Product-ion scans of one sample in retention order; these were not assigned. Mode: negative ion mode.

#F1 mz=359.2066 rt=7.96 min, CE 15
 Peak m/z Rel. Int.
   99.925        48
  102.959        48
  159.889        26
  187.873        44
  225.186        45
  227.874        32
  257.172        34
  270.868       100
  352.981        48
  359.204        45

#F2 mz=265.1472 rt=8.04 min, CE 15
 Peak m/z Rel. Int.
   84.022        21
   96.959        75
   97.076        67
  124.956        15
  132.910        15
  159.974        48
  164.183        15
  198.047        21
  220.148        39
  255.026        19
  265.144       100

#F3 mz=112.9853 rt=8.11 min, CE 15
 Peak m/z Rel. Int.
   99.928       100
  100.127        26

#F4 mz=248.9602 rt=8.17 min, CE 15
 Peak m/z Rel. Int.
   96.958        91
  100.937        91
  116.926       100
  161.187        86
  216.832        91

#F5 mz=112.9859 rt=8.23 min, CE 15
 Peak m/z Rel. Int.
   99.926       100

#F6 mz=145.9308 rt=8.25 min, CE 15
 Peak m/z Rel. Int.
   51.112       100

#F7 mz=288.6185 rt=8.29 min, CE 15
 Peak m/z Rel. Int.
   81.951        59
   99.928        66
  127.959        62
  148.950       100
  150.059        84
  152.902        53
  191.071        59
  207.853       100

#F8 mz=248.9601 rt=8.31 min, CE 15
 Peak m/z Rel. Int.
  142.946        67
  143.898       100
  162.035        79
  162.927        62

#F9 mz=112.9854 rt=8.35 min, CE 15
 Peak m/z Rel. Int.
   50.345        50
   97.932        50
   99.925       100
   99.929        66

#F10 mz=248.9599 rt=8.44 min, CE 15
 Peak m/z Rel. Int.
  171.366        97
  215.019        69
  224.061       100

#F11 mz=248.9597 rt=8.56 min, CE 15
 Peak m/z Rel. Int.
  107.328        85
  159.893       100

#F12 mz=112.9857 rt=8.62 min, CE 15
 Peak m/z Rel. Int.
   71.332        30
   97.934        33
   99.925       100

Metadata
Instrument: Waters SYNAPT G2-S
